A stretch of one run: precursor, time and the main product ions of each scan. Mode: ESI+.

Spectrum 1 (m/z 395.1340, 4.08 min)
109.0649 26
111.0439 33
123.0803 30
157.1010 27
161.0959 26
173.0962 36
189.0903 31
199.1116 36
201.0910 26
215.1062 36
225.1278 32
227.1072 30
229.0851 30
229.1218 36
241.1224 26
243.1009 38
243.1367 28
245.1181 28
271.1321 33
285.1130 34
289.1078 33
303.1230 43
307.0848 54
313.1077 27
313.1430 48
331.1177 58
331.1543 34
341.1406 33
349.1286 45
359.1093 55
359.1518 61
360.1472 28
377.1190 85
377.1624 68
378.1635 40
395.1309 100

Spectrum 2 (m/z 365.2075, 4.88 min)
109.0647 5
119.0858 5
135.0802 4
151.0753 4
159.1167 4
171.1166 5
173.0963 4
175.0749 4
183.1165 4
203.1061 4
213.1278 5
215.1065 4
217.1219 4
227.1077 4
241.1218 7
245.1174 4
255.1381 6
259.1334 7
273.1133 4
273.1494 5
283.1331 6
283.1685 4
287.1295 5
301.1075 4
301.1444 11
305.1408 4
311.1282 4
319.1565 8
321.1811 4
329.1391 9
329.1761 4
347.1080 5
347.1503 13
347.1885 4
348.1467 5
365.2060 100

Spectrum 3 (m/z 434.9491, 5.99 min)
83.0494 36
89.0598 100
93.0700 33
99.0440 32
109.0650 46
119.0857 33
123.0804 34
133.0860 82
133.1017 31
135.0804 37
145.1011 31
149.0962 31
151.0753 31
161.0961 35
167.0701 31
175.0755 30
177.1119 36
187.1122 39
193.0860 31
241.1224 35
283.1336 33
311.1281 35
325.1434 42
325.1799 52
329.1382 33
353.1381 34
353.1756 54
357.1331 33
371.1441 51
371.1899 64
389.1560 54
399.1809 34
400.1903 41
417.1422 65
417.2003 84
418.1893 31

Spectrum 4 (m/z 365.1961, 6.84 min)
81.0699 14
93.0698 15
95.0854 14
107.0855 21
109.0648 17
119.0857 18
121.1011 20
123.0804 17
133.1013 16
135.0802 18
159.1167 15
161.0957 17
171.1166 14
173.0959 14
175.1115 18
187.1118 17
189.1267 14
191.1061 14
203.1062 14
217.1221 14
227.1426 14
241.1577 15
245.1538 15
269.1531 14
283.1692 19
287.1643 14
301.1432 19
301.1795 22
319.1532 18
319.1833 19
329.1378 14
329.1747 27
347.1483 36
347.1851 36
348.1865 14
365.1932 100

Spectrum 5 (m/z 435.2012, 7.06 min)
81.0697 7
83.0490 6
93.0695 6
95.0489 6
95.0853 6
107.0856 10
109.0648 8
119.0857 8
121.1006 7
123.0803 11
131.0848 7
133.1015 8
135.0800 8
139.0747 7
145.1004 6
149.0954 7
151.0747 7
161.0955 6
163.0747 6
163.1109 6
165.0905 7
171.1159 7
173.0967 8
175.1114 8
187.1108 7
199.1105 6
201.0900 7
325.1786 6
355.1884 14
371.1840 11
373.2007 12
399.1768 11
400.1819 8
417.1889 17
418.1917 11
435.1965 100

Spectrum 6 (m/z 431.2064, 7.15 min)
95.0489 19
95.0856 25
105.0696 23
107.0853 25
109.0648 28
109.1011 20
119.0855 31
121.1011 19
123.0803 19
133.1009 22
135.0806 24
135.1165 18
145.1017 24
149.0962 18
151.0752 19
159.1168 25
161.0966 25
165.0907 18
173.0958 22
185.0954 18
187.1110 19
189.0904 22
199.1115 18
203.1055 23
297.1480 17
307.1680 19
325.1429 18
349.1785 20
367.1524 20
367.1933 28
385.2032 23
395.1404 33
395.1925 24
413.1575 50
413.2019 53
431.2101 100

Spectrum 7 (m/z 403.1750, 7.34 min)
81.0700 11
93.0699 11
95.0854 14
105.0698 12
107.0857 15
109.0648 15
109.1011 13
119.0855 14
121.1012 15
123.0805 16
133.1010 19
135.0800 18
149.0959 13
151.0751 12
159.1165 12
161.0966 14
163.1118 12
173.0959 12
175.1119 13
187.1115 13
199.1116 11
213.1272 11
229.1223 11
283.1689 12
297.1490 16
311.2011 11
325.1437 12
339.1626 18
339.1958 20
343.1525 11
357.1682 17
357.2066 18
367.1910 16
385.1598 29
385.2058 32
403.1722 100

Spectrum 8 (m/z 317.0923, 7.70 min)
81.0700 6
93.0699 6
95.0856 8
105.0700 5
107.0855 10
109.0647 5
109.1012 8
119.0853 7
121.1012 7
123.0805 5
133.1012 7
135.0803 5
145.1013 8
147.1165 5
157.1014 6
159.1169 8
161.0960 6
171.1168 6
173.0968 5
173.1324 6
175.1118 5
183.1165 5
187.1111 6
189.1276 11
197.1319 5
217.1222 10
253.1591 5
257.1156 5
257.1543 6
271.1329 5
271.1691 11
288.0887 5
299.1289 7
299.1643 17
299.2006 11
317.0924 100

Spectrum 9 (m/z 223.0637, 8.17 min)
75.0441 6
81.0701 10
91.0573 6
93.0697 7
95.0490 6
95.0856 10
105.0696 7
107.0854 14
109.0651 6
109.1011 8
119.0855 12
121.1011 14
123.0805 8
135.0805 7
135.1166 10
137.0958 6
139.0753 6
145.1012 10
147.1167 5
148.0517 5
149.0961 7
159.1168 11
163.0753 7
163.1118 15
163.1476 6
165.0909 5
167.0699 5
177.1275 10
187.1480 6
191.0704 6
205.0856 12
205.1221 13
205.1583 12
207.0314 11
209.0110 9
223.0635 100

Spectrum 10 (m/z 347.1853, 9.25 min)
81.0701 21
93.0699 18
95.0491 15
95.0856 24
99.0440 12
105.0701 16
107.0854 24
109.0647 18
109.1011 21
119.0855 27
121.1010 22
123.0805 19
133.1011 20
135.0801 16
143.0854 11
145.1011 20
147.1167 12
149.0961 15
157.1011 18
159.1169 15
161.0961 16
163.0755 17
165.0910 11
171.1169 26
173.0963 14
173.1324 12
175.1121 13
187.1114 13
283.1696 15
287.1636 20
294.2144 11
301.1801 18
311.1642 12
329.1736 30
329.2115 24
347.1832 100

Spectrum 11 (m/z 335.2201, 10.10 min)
81.0700 15
85.0649 10
89.0597 8
93.0699 9
95.0855 17
105.0699 8
107.0855 13
109.0648 8
109.1010 14
119.0856 10
121.1011 13
123.0803 10
123.1167 11
131.0853 6
133.1011 11
135.1165 7
137.0960 7
145.1008 10
147.1168 10
149.0960 6
151.0751 6
151.1112 6
159.1169 10
163.1118 6
171.1166 7
173.1321 8
175.1482 6
215.1787 6
271.2060 6
289.2148 10
293.1525 6
299.2005 12
300.2043 9
317.2109 18
318.2145 12
335.2196 100

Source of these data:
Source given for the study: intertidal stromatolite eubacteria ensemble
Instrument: Q Exactive
Site: S4
Material: pool water (dissolved organic matter)
Setting: stromatolite barrage pool
Method: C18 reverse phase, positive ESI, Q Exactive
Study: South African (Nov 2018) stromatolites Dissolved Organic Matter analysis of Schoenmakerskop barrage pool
